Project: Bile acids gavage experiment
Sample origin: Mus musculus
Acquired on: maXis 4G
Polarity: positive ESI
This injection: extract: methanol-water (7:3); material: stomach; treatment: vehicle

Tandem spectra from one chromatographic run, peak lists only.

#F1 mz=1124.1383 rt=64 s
mz_values: [132.1043, 157.1360, 203.1379, 204.1399, 268.1230, 921.9948, 923.0175, 967.6302]
intensity_values: [51, 58, 999, 195, 41, 162, 47, 28]

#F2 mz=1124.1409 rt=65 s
mz_values: [132.1027, 157.1335, 158.1385, 203.1009, 203.1380, 204.1405, 241.0950, 255.1431, 922.0119, 923.0108]
intensity_values: [111, 25, 22, 21, 999, 145, 31, 26, 128, 45]

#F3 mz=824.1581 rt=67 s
mz_values: [104.0726, 132.1048, 137.0421, 157.1337, 189.1252, 203.1371, 204.1448, 242.1474, 310.1118, 423.0578, 440.2086, 488.5470, 622.0270, 622.9639, 623.0318, 624.0231, 723.3685]
intensity_values: [42, 46, 26, 53, 28, 315, 30, 22, 25, 24, 31, 29, 999, 38, 144, 55, 30]

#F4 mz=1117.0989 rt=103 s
mz_values: [136.0732, 138.0636, 179.0675, 196.0957, 197.0964, 922.0131, 1013.5866]
intensity_values: [108, 59, 233, 999, 99, 52, 82]

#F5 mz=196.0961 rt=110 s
mz_values: [77.0305, 79.0566, 91.0550, 92.0577, 107.0486, 108.0586, 110.0667, 111.0436, 115.0515, 118.0597, 119.0515, 121.0289, 122.0367, 129.0418, 135.0404, 135.0665, 136.0775, 137.0569, 138.0633, 170.9653]
intensity_values: [53, 59, 999, 142, 630, 44, 52, 51, 55, 64, 155, 383, 128, 54, 39, 39, 95, 206, 69, 47]

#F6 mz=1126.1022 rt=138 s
mz_values: [132.0821, 146.0586, 188.0423, 188.0687, 189.0750, 205.0977, 206.1011, 227.0821, 921.9335, 921.9968, 922.0509]
intensity_values: [53, 37, 57, 759, 69, 999, 174, 58, 27, 202, 105]

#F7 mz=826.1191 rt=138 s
mz_values: [144.0783, 146.0663, 150.0874, 159.0905, 188.0707, 189.0712, 205.0961, 206.0999, 227.0818, 325.1101, 343.1758, 469.5503, 620.2925, 621.9346, 622.0272, 623.0316, 624.0098]
intensity_values: [27, 31, 20, 32, 512, 113, 340, 58, 43, 24, 20, 22, 24, 23, 999, 111, 28]

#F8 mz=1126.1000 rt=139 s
mz_values: [146.0583, 147.0586, 159.0903, 186.0725, 188.0703, 189.0734, 190.0405, 190.0692, 205.0568, 205.0970, 206.1007, 207.1007, 227.0788, 290.0919, 409.2063, 632.1064, 822.3629, 922.0153, 923.0349]
intensity_values: [28, 19, 26, 36, 655, 79, 19, 33, 24, 999, 159, 21, 33, 19, 24, 23, 21, 111, 48]

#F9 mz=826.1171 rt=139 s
mz_values: [146.0613, 159.0929, 188.0686, 189.0769, 190.0735, 204.0932, 205.0958, 206.0934, 281.1176, 435.0911, 621.9578, 622.0246, 623.0253, 624.0281, 624.0775, 630.1630, 671.0291, 780.1753]
intensity_values: [62, 17, 579, 77, 29, 17, 310, 33, 18, 23, 55, 999, 137, 24, 22, 16, 17, 17]

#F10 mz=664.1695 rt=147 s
mz_values: [157.0646, 175.0516, 177.0303, 181.0475, 183.0396, 184.1023, 185.0726, 186.0971, 213.1182, 231.0423, 254.0618, 257.0836, 259.1071, 260.1159, 261.1248, 288.0610, 293.0980, 295.0975, 306.0744, 325.0971, 359.0981, 379.1064, 383.1085, 419.1456, 437.1505, 438.1528, 439.1438, 503.1677, 536.1224, 548.1818, 566.1122, 566.1962, 567.2007, 589.1293, 622.0142, 664.1778]
intensity_values: [78, 71, 136, 68, 56, 105, 52, 63, 52, 194, 118, 74, 207, 72, 115, 71, 550, 66, 85, 67, 54, 53, 62, 91, 999, 267, 101, 73, 70, 156, 69, 824, 215, 77, 122, 151]

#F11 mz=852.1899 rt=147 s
mz_values: [113.0343, 132.1025, 136.0570, 167.1080, 229.1514, 230.1600, 231.1693, 232.1047, 232.1731, 446.1744, 447.1297, 622.0250, 623.0203, 776.9905, 777.9929, 808.0077]
intensity_values: [38, 91, 41, 44, 226, 67, 999, 40, 155, 37, 51, 378, 138, 38, 40, 102]

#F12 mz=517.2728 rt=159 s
mz_values: [86.0993, 110.0713, 116.0727, 129.1042, 136.0717, 141.1017, 144.0724, 145.0930, 147.0779, 153.0688, 181.0949, 184.1121, 185.0910, 185.1302, 187.1128, 194.0868, 197.1284, 199.0703, 199.1084, 201.1259, 202.0836, 203.0975, 212.0999, 215.1381, 216.0991, 216.1451, 228.1311, 240.0994, 242.1561, 243.1416, 258.1002, 268.1641, 299.2242, 329.1797, 389.1384, 517.2712]
intensity_values: [86, 395, 77, 248, 116, 106, 77, 77, 96, 87, 125, 88, 107, 169, 212, 90, 113, 85, 129, 109, 94, 72, 128, 999, 164, 121, 86, 135, 81, 78, 123, 82, 83, 114, 75, 145]

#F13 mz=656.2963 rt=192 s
mz_values: [110.0672, 136.0748, 171.1474, 183.1513, 185.1637, 187.1043, 199.1459, 201.1205, 203.1256, 211.1398, 213.1195, 215.1351, 230.1109, 247.1489, 257.1229, 258.1096, 284.1642, 311.1253, 315.1745, 324.2255, 343.2101, 385.2478, 399.2563, 400.2561, 417.2148, 422.2495, 440.2501, 450.2368, 468.2482, 511.2563, 563.3113, 581.3305, 582.3369, 638.3723, 653.2964, 653.3607]
intensity_values: [106, 146, 243, 168, 107, 185, 171, 133, 86, 196, 81, 104, 141, 101, 155, 361, 99, 85, 174, 185, 102, 119, 999, 157, 96, 82, 167, 293, 207, 85, 205, 334, 105, 125, 84, 110]

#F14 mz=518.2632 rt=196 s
mz_values: [86.0967, 110.0737, 115.0885, 120.0793, 129.1042, 130.0678, 136.0758, 147.0795, 159.0900, 159.1186, 183.1478, 185.0938, 187.1083, 197.1313, 201.1254, 202.0831, 215.1371, 216.0951, 216.1392, 226.1177, 233.0885, 240.1338, 242.1504, 243.1309, 247.1124, 263.1366, 267.1121, 270.1843, 273.1207, 286.1300, 316.1498, 330.1589, 331.2085, 339.1659, 352.1942, 458.2402]
intensity_values: [143, 328, 107, 137, 562, 115, 999, 196, 134, 159, 178, 149, 275, 113, 125, 160, 510, 144, 136, 142, 144, 121, 122, 107, 126, 339, 138, 186, 128, 130, 168, 141, 103, 127, 105, 102]

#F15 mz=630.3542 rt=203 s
mz_values: [110.0705, 116.0722, 129.1016, 130.0513, 130.0906, 136.0787, 144.0665, 155.0821, 159.0895, 169.1002, 173.0905, 173.1269, 183.1438, 185.0920, 185.1297, 188.1116, 197.1258, 213.1235, 217.0868, 219.1519, 225.1170, 229.1159, 229.1480, 242.1470, 254.1584, 279.1684, 300.1849, 314.1744, 328.2265, 340.1576, 368.1517, 369.1551, 376.1873, 403.2057, 452.2804, 613.3676]
intensity_values: [554, 531, 815, 671, 419, 999, 437, 639, 437, 536, 536, 419, 653, 653, 544, 454, 441, 490, 495, 688, 657, 454, 792, 684, 428, 661, 446, 450, 909, 684, 513, 617, 617, 446, 526, 486]

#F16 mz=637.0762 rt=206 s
mz_values: [84.0830, 129.1021, 130.0717, 136.0771, 159.0899, 171.1122, 176.0780, 185.1649, 186.1215, 186.1684, 187.1060, 189.0886, 199.1060, 201.1229, 213.1244, 213.1588, 214.1607, 216.0943, 226.1207, 229.1210, 233.1656, 235.1048, 239.1019, 240.1045, 244.1322, 274.1007, 275.1006, 297.1567, 316.1538, 318.1230, 350.1334, 436.1966, 473.2415, 522.2484, 634.3432, 635.3514]
intensity_values: [110, 305, 97, 718, 139, 106, 97, 999, 128, 172, 130, 125, 97, 150, 267, 570, 157, 106, 130, 230, 100, 114, 516, 108, 98, 97, 107, 95, 90, 92, 94, 100, 102, 92, 196, 125]

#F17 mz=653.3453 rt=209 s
mz_values: [86.0968, 129.0996, 131.1171, 136.0748, 143.1261, 150.0553, 171.1136, 185.0947, 187.1081, 198.0875, 199.1093, 201.1187, 203.1022, 214.1545, 216.0963, 217.0848, 217.1090, 225.1243, 226.1126, 229.1206, 242.1481, 243.1540, 245.0732, 245.1189, 284.1185, 294.1179, 313.1510, 329.1811, 343.1545, 371.1591, 377.1803, 390.1513, 411.2148, 429.1547, 443.6569, 539.2604]
intensity_values: [360, 72, 180, 173, 84, 130, 83, 128, 114, 85, 165, 65, 63, 167, 178, 71, 79, 173, 87, 72, 999, 168, 63, 63, 66, 77, 68, 152, 63, 88, 92, 72, 69, 69, 74, 119]

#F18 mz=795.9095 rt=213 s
mz_values: [101.0723, 147.0719, 159.0956, 187.1137, 189.1266, 201.1213, 202.0792, 211.1465, 213.1158, 229.1536, 230.1501, 231.1602, 242.1228, 244.1269, 315.1347, 331.1497, 340.1963, 342.1442, 343.1906, 371.1902, 373.1667, 415.2309, 498.2225, 511.2528, 512.2333, 516.2122, 531.2059, 539.2720, 540.9068, 612.3693, 612.4170, 627.0314, 718.3547, 733.3784, 793.8000, 795.9193]
intensity_values: [71, 118, 79, 64, 82, 91, 59, 83, 61, 999, 220, 84, 64, 136, 75, 82, 78, 59, 61, 62, 147, 88, 60, 64, 62, 77, 72, 70, 90, 66, 65, 62, 60, 64, 77, 108]

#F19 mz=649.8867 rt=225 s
mz_values: [86.0960, 110.0702, 120.0825, 128.1067, 129.1039, 147.0772, 147.1109, 155.0814, 155.1192, 173.1275, 174.1296, 183.1131, 185.0937, 201.1224, 202.1304, 213.0911, 214.1176, 215.1349, 229.1159, 237.1555, 260.1990, 282.1807, 283.1852, 300.1887, 357.2475, 358.2565, 414.2368, 425.2387, 444.2782, 445.2812, 525.2666, 542.2936, 543.2911, 557.3684, 558.3663, 649.8839]
intensity_values: [60, 54, 82, 63, 114, 52, 118, 53, 56, 496, 72, 304, 54, 999, 65, 51, 95, 69, 65, 53, 72, 450, 61, 59, 380, 81, 64, 48, 357, 63, 52, 56, 67, 84, 58, 126]

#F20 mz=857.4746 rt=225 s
mz_values: [86.0916, 129.0651, 129.1027, 181.0607, 183.1514, 187.1046, 211.1387, 213.1557, 261.1198, 274.1453, 277.1154, 298.1420, 308.1931, 309.2046, 312.1631, 347.2249, 358.1766, 361.1431, 363.2304, 375.2087, 431.2699, 443.2507, 461.2399, 471.2540, 472.2594, 558.2906, 584.3536, 585.3476, 643.3813, 647.3246, 651.3935, 671.3688, 672.3821, 673.3853, 744.3868, 857.4755]
intensity_values: [77, 79, 78, 78, 213, 251, 263, 105, 179, 89, 137, 89, 280, 78, 78, 99, 134, 80, 82, 125, 84, 103, 120, 443, 98, 230, 274, 213, 114, 136, 82, 354, 208, 109, 245, 999]

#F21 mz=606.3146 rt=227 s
mz_values: [129.1018, 130.0623, 131.0849, 136.0768, 146.1211, 159.0889, 171.1105, 171.1501, 172.1499, 177.0538, 183.1135, 187.1113, 188.1055, 199.1101, 199.1426, 199.1804, 200.1420, 215.1021, 218.1419, 229.1193, 243.1787, 245.1228, 246.0920, 249.0697, 261.1239, 266.1082, 280.1232, 350.1702, 362.2035, 377.1816, 378.1866, 400.2025, 425.7095, 455.7464, 490.2607, 507.2442]
intensity_values: [209, 90, 127, 640, 143, 99, 94, 463, 99, 145, 103, 132, 105, 154, 999, 90, 174, 110, 116, 136, 96, 85, 118, 158, 124, 87, 100, 115, 146, 654, 301, 92, 122, 94, 95, 120]

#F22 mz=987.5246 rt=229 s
mz_values: [147.0759, 191.0298, 197.1259, 229.1505, 258.1367, 260.1606, 279.1366, 310.2071, 336.1519, 370.2087, 396.1124, 456.2757, 457.2978, 478.1914, 505.2002, 505.2384, 506.2412, 587.3595, 668.7410, 711.3846, 726.3234, 798.2473, 865.8386, 978.4890, 984.0200, 984.6373, 984.7399, 985.6642, 987.5191]
intensity_values: [136, 48, 86, 79, 55, 48, 50, 93, 55, 49, 47, 193, 66, 93, 78, 483, 59, 79, 69, 50, 50, 51, 62, 64, 52, 69, 70, 85, 999]

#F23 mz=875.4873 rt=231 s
mz_values: [101.0756, 147.0766, 185.1722, 193.1052, 204.0895, 213.1192, 215.1380, 216.1398, 235.1240, 286.1809, 300.1988, 327.1686, 352.1075, 358.1861, 390.2102, 397.1923, 400.1631, 415.8188, 425.8246, 449.2332, 471.2384, 479.2264, 484.3149, 495.2455, 506.2589, 521.3035, 557.1190, 565.7762, 650.3729, 664.3226, 732.2750, 746.4055, 768.4086, 782.2000, 784.6046, 822.5047]
intensity_values: [50, 36, 35, 41, 79, 36, 999, 172, 63, 123, 39, 33, 35, 33, 36, 32, 33, 40, 42, 57, 32, 37, 52, 47, 46, 38, 33, 39, 40, 59, 36, 33, 36, 36, 32, 38]

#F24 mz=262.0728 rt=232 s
mz_values: [84.0449, 85.0452, 86.0101, 86.9923, 92.0518, 98.0600, 101.0056, 102.0394, 106.9969, 110.0597, 111.0297, 112.0238, 113.0066, 114.0254, 128.0542, 131.0144, 132.0715, 156.0500, 170.0807, 171.0786, 172.0359, 174.0696, 184.0473, 198.0648]
intensity_values: [117, 61, 40, 33, 27, 68, 51, 78, 33, 74, 33, 101, 43, 27, 104, 32, 29, 58, 999, 28, 46, 29, 27, 32]

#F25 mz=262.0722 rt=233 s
mz_values: [80.0480, 84.0419, 86.0619, 96.0457, 102.0378, 110.0598, 113.0290, 114.0379, 128.0563, 130.0345, 132.0085, 136.0626, 170.0479, 170.0800, 171.0858, 174.0528]
intensity_values: [66, 81, 85, 112, 70, 66, 72, 92, 53, 119, 85, 54, 53, 999, 72, 92]

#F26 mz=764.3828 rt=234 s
mz_values: [86.0977, 136.0803, 147.0741, 186.0929, 187.1079, 187.1422, 189.0907, 213.1224, 217.1216, 226.1604, 234.1092, 235.1239, 243.1684, 261.1187, 284.1346, 321.1830, 339.1101, 359.1693, 369.2089, 372.1835, 401.2116, 403.1957, 404.1972, 405.2027, 459.2494, 460.2584, 478.2498, 488.2130, 505.2364, 506.2431, 566.2520, 567.2671, 577.3363, 619.6520, 645.3328, 747.7358]
intensity_values: [95, 78, 120, 60, 68, 154, 86, 93, 53, 58, 62, 61, 98, 290, 195, 118, 58, 70, 63, 59, 69, 999, 426, 65, 58, 68, 74, 56, 552, 193, 189, 136, 51, 53, 73, 61]

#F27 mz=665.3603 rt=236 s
mz_values: [86.0984, 130.0507, 147.0751, 201.1214, 213.1170, 216.0963, 217.0778, 217.1279, 234.1055, 235.1049, 242.1484, 243.1359, 245.1277, 246.1275, 257.1223, 298.2099, 332.1577, 358.2092, 368.1507, 370.2091, 381.1758, 456.2755, 460.2194, 478.2274, 479.2339, 480.2315, 481.2333, 483.2938, 498.2556, 499.2627, 591.3092, 592.3107, 609.2932, 611.3528, 622.0212, 626.3211]
intensity_values: [73, 77, 189, 47, 44, 68, 75, 86, 405, 66, 74, 62, 157, 56, 79, 45, 116, 44, 45, 114, 62, 68, 76, 999, 289, 53, 60, 50, 61, 60, 68, 67, 85, 67, 77, 57]

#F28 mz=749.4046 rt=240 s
mz_values: [120.0793, 145.1384, 147.0754, 173.0914, 187.1076, 188.1050, 204.0946, 213.0901, 226.1130, 227.1355, 261.1595, 263.1390, 272.1745, 274.1110, 300.1882, 334.1709, 336.1010, 370.2085, 373.2166, 377.1700, 415.1826, 418.7392, 457.2440, 498.2758, 511.3154, 521.2175, 526.3248, 534.2691, 573.2908, 602.3303, 618.2968, 626.3346, 656.3735, 689.3110, 739.4102, 740.4137]
intensity_values: [116, 50, 93, 59, 999, 52, 91, 46, 54, 46, 74, 48, 50, 49, 102, 54, 64, 47, 62, 72, 85, 57, 69, 64, 47, 52, 105, 52, 92, 47, 49, 56, 53, 51, 156, 80]

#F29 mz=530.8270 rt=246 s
mz_values: [86.0993, 101.0730, 110.0726, 130.0630, 131.1194, 146.0917, 160.0950, 183.1489, 185.1235, 199.1773, 207.0710, 208.0967, 211.1425, 214.1516, 225.1220, 227.1738, 229.1172, 237.1276, 239.1184, 242.1502, 243.1545, 245.1305, 257.1266, 269.1590, 270.1700, 285.1200, 310.2195, 325.1844, 345.1648, 353.1771, 368.2284, 369.2374, 370.2027, 371.2069, 419.2734, 447.2727]
intensity_values: [132, 123, 127, 67, 410, 103, 64, 109, 76, 57, 67, 119, 121, 202, 327, 57, 73, 111, 70, 999, 260, 103, 99, 978, 117, 119, 123, 96, 67, 163, 216, 88, 518, 78, 89, 115]

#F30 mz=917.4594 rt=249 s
mz_values: [124.0633, 149.0753, 183.1508, 190.0539, 199.1085, 200.1340, 203.0895, 207.0653, 211.1433, 212.1474, 217.1291, 228.1292, 246.1413, 279.1348, 286.1217, 301.1328, 342.2433, 346.1189, 355.1841, 362.2126, 368.2098, 385.1892, 407.1885, 434.2225, 435.2343, 459.2220, 523.2946, 550.2588, 584.3268, 677.3524, 695.7896, 808.2891, 831.5300, 914.4724, 915.4894, 915.5456]
intensity_values: [240, 235, 471, 345, 235, 390, 296, 463, 999, 601, 256, 422, 337, 333, 309, 244, 244, 366, 260, 240, 264, 272, 366, 252, 495, 240, 260, 240, 268, 276, 296, 341, 272, 240, 317, 321]

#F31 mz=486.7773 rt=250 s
mz_values: [110.0740, 119.0782, 120.0834, 130.0503, 147.0778, 159.0886, 163.0368, 177.0549, 185.1262, 199.1799, 211.1425, 217.1264, 226.1164, 227.1729, 229.1237, 230.1116, 239.1149, 240.0940, 241.0971, 245.1253, 246.1395, 257.1230, 263.1370, 264.1403, 325.1930, 344.1899, 352.1942, 353.1753, 358.1814, 370.2096, 371.2089, 465.2747, 466.2661, 467.2852, 472.2568, 483.2836]
intensity_values: [52, 53, 100, 550, 556, 47, 52, 55, 85, 113, 67, 104, 61, 52, 68, 65, 175, 124, 60, 155, 82, 246, 999, 123, 58, 56, 70, 234, 62, 168, 55, 58, 101, 48, 81, 101]

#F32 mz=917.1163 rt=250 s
mz_values: [162.0516, 167.1563, 183.1446, 185.1308, 187.1077, 208.0706, 211.1445, 292.9902, 300.0809, 334.0755, 377.2163, 441.2168, 527.2269, 530.3026, 642.3965, 728.3514, 742.6149]
intensity_values: [327, 219, 515, 242, 361, 496, 999, 219, 238, 219, 338, 234, 227, 219, 227, 223, 330]

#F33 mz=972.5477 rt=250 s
mz_values: [86.0989, 162.0575, 168.0600, 190.0505, 217.1150, 246.1493, 257.1245, 258.1198, 316.1981, 325.1810, 344.1918, 345.2176, 353.1777, 355.2372, 370.1966, 371.2179, 408.1831, 431.2672, 456.3018, 466.2644, 471.3089, 483.2937, 484.2841, 490.2597, 491.2715, 492.2750, 554.2792, 603.3398, 604.3397, 712.4076, 727.4163, 826.4877, 837.0670, 955.5786, 963.8817, 972.5584]
intensity_values: [70, 186, 67, 69, 67, 87, 141, 116, 70, 116, 161, 81, 225, 86, 65, 80, 64, 67, 91, 191, 80, 290, 65, 999, 234, 117, 105, 88, 87, 67, 66, 119, 73, 67, 105, 450]

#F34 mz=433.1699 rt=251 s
mz_values: [66.9530, 120.0783, 147.1177, 177.0948, 190.0541, 199.2005, 254.0803, 257.1268, 306.0495, 396.2450, 418.1547, 433.1691]
intensity_values: [40, 105, 56, 43, 40, 47, 45, 67, 41, 40, 88, 999]

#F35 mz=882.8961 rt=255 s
mz_values: [139.1108, 177.0540, 195.1455, 201.1217, 213.1215, 227.0878, 235.1091, 252.1136, 260.2003, 265.1509, 266.1534, 291.1330, 292.1499, 310.1199, 318.0949, 328.2332, 339.2123, 369.1371, 423.2011, 441.1436, 441.1991, 442.1490, 442.2025, 443.2086, 463.1877, 464.1797, 464.2462, 503.7763, 572.2390, 604.0724, 623.3326, 777.9016]
intensity_values: [28, 46, 26, 27, 27, 23, 25, 26, 30, 200, 58, 44, 21, 25, 35, 24, 23, 21, 25, 41, 999, 30, 348, 25, 23, 50, 27, 23, 25, 29, 22, 23]

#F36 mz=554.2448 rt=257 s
mz_values: [86.0954, 88.0610, 101.0722, 126.0309, 128.0150, 129.0715, 129.1008, 136.0844, 145.0241, 148.0031, 159.0872, 160.1007, 162.0182, 162.0464, 167.1531, 180.0265, 200.1431, 227.1559, 240.1754, 257.1208, 263.1348, 265.1526, 294.1310, 299.1042, 326.2460, 399.1681, 442.1484, 462.2648, 484.2517, 502.2591, 518.1832, 518.2305, 535.1935, 536.2319, 537.2333, 554.2480]
intensity_values: [64, 43, 52, 52, 48, 47, 46, 54, 43, 172, 58, 49, 52, 56, 50, 43, 53, 43, 52, 45, 54, 43, 54, 44, 46, 45, 61, 70, 57, 135, 67, 191, 59, 509, 258, 999]

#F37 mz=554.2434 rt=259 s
mz_values: [81.0736, 120.0799, 129.1039, 148.0040, 159.0977, 163.1015, 173.0887, 183.1467, 213.1226, 217.1305, 229.1249, 242.1472, 246.0958, 254.1140, 285.1908, 290.1201, 299.0018, 355.2544, 356.1774, 411.2241, 425.4643, 427.1838, 462.2624, 480.2777, 484.2351, 485.2513, 500.2039, 502.2476, 503.2757, 506.2293, 518.2264, 532.2415, 536.2332, 537.2268, 538.2418, 554.2445]
intensity_values: [56, 62, 107, 115, 73, 48, 51, 76, 51, 120, 81, 49, 49, 49, 61, 46, 48, 87, 49, 49, 56, 47, 91, 60, 51, 47, 51, 75, 71, 62, 178, 56, 374, 111, 86, 999]

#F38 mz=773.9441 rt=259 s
mz_values: [126.0219, 126.0539, 316.0726, 337.2538, 355.2602, 373.2720, 462.2650, 463.1832, 463.2673, 464.2616, 480.2758, 481.2779, 482.2764, 483.2711, 498.2875, 499.2482, 499.2945, 500.3017, 516.2969, 517.3010, 518.3135, 538.2747]
intensity_values: [17, 11, 12, 17, 30, 16, 165, 21, 63, 18, 999, 274, 73, 11, 135, 12, 55, 14, 106, 34, 12, 16]

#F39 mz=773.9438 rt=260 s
mz_values: [126.0231, 337.2519, 355.2639, 450.2670, 462.2659, 463.1826, 463.2671, 464.2719, 480.2762, 481.2786, 482.2803, 483.2807, 498.2865, 499.2945, 500.2972, 516.2961, 517.2956]
intensity_values: [33, 26, 18, 11, 194, 13, 53, 18, 999, 284, 67, 21, 155, 36, 10, 87, 24]

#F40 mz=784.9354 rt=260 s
mz_values: [126.0219, 173.1276, 284.1143, 286.1546, 316.1899, 337.2448, 338.2570, 355.2656, 356.2668, 374.2906, 462.2650, 463.2645, 464.2692, 480.1942, 480.2761, 481.2780, 482.2754, 483.2503, 483.2775, 484.2551, 498.2863, 499.2863, 502.2491, 516.3037, 517.3033, 518.2724, 520.2681, 521.2785, 533.3099, 534.3479, 535.3186, 536.2568, 538.2792, 539.1668, 539.2859, 540.2886]
intensity_values: [37, 13, 13, 14, 13, 26, 18, 40, 14, 18, 139, 58, 52, 14, 999, 287, 100, 18, 24, 14, 177, 57, 13, 151, 98, 19, 33, 25, 32, 16, 19, 14, 344, 15, 102, 29]
